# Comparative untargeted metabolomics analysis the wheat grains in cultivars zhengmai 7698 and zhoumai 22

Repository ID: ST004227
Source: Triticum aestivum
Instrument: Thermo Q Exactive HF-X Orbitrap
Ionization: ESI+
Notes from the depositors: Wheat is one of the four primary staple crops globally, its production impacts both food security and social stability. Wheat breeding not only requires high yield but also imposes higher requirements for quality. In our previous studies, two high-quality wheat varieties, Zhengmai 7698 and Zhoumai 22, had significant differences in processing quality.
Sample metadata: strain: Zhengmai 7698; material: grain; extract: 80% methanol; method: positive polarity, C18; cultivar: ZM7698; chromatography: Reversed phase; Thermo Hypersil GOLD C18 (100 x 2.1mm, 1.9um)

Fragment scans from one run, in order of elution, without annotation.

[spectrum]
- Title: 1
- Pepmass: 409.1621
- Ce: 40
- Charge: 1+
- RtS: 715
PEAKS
• (84.9603,355)
• (158.9280,526)
• (186.9230,232)
• (214.9178,322)
• (232.9284,999)
• (250.9390,416)
• (319.1944,188)
• (362.8862,353)
• (380.8973,218)
• (409.1624,310)

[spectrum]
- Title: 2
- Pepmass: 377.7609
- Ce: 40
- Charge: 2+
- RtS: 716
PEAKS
• (56.9655,78)
• (84.9603,60)
• (98.9758,87)
• (158.9280,72)
• (215.0708,70)
• (232.9285,148)
• (233.9318,90)
• (250.9385,64)
• (283.1944,89)
• (377.7607,999)

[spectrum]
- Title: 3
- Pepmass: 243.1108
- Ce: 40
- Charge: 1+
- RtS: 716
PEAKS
• (84.9602,204)
• (182.9562,49)
• (182.9968,59)
• (196.9715,115)
• (201.0075,72)
• (210.9505,54)
• (214.9817,77)
• (228.9599,46)
• (229.0740,56)
• (243.1107,999)

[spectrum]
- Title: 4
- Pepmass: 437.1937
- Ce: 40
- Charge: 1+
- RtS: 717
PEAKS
• (84.9598,118)
• (158.9280,173)
• (176.9379,58)
• (186.9226,71)
• (206.9284,53)
• (214.9165,64)
• (232.9281,249)
• (250.9376,75)
• (300.9579,114)
• (437.1900,999)

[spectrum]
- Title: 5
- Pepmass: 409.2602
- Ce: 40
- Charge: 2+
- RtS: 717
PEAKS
• (84.9603,264)
• (158.9280,375)
• (186.9229,273)
• (214.9178,383)
• (232.9284,999)
• (250.9389,395)
• (319.1949,224)
• (337.2054,156)
• (362.8861,455)
• (380.8971,280)

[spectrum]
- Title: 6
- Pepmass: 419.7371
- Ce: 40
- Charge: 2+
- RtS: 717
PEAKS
• (84.9604,149)
• (98.9755,223)
• (218.0906,276)
• (218.1168,219)
• (226.6039,147)
• (232.9284,203)
• (300.9734,143)
• (396.7357,999)
• (397.2390,397)
• (419.7390,183)

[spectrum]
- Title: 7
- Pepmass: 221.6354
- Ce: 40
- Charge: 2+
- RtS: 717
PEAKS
• (58.0659,999)
• (84.9603,111)
• (90.9771,136)
• (132.9286,105)
• (160.0759,63)
• (160.9237,136)
• (178.9342,74)
• (188.9186,85)
• (206.9291,210)
• (224.9395,98)

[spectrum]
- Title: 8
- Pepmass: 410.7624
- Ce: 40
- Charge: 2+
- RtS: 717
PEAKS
• (81.0705,212)
• (84.9602,200)
• (86.0971,377)
• (97.0653,594)
• (109.0651,747)
• (232.9283,461)
• (319.1945,999)
• (337.2053,817)
• (338.2085,230)
• (502.3293,662)

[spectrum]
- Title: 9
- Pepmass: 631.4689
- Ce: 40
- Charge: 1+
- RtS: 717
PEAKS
• (300.9647,999)
• (319.1944,202)
• (373.6848,221)
• (525.4351,203)
• (631.4767,269)

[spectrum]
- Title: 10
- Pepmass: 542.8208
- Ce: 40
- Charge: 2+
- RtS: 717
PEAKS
• (86.0969,240)
• (104.1075,999)
• (146.9819,292)
• (214.9184,406)
• (216.7666,365)
• (232.9283,804)
• (250.9396,319)
• (474.8341,410)
• (483.2492,635)
• (492.8425,351)

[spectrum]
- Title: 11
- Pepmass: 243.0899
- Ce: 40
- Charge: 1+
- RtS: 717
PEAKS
• (84.9603,999)
• (182.9961,220)
• (196.9724,353)
• (201.0071,362)
• (210.9510,279)
• (213.8653,398)
• (213.8915,382)
• (214.9834,250)
• (229.0756,190)
• (243.0872,224)

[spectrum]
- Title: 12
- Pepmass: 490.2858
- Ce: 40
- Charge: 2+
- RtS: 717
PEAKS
• (84.9602,215)
• (158.9279,392)
• (186.9229,307)
• (214.9179,477)
• (232.9284,999)
• (250.9388,397)
• (350.1682,137)
• (362.8864,497)
• (380.8970,353)
• (490.2878,214)
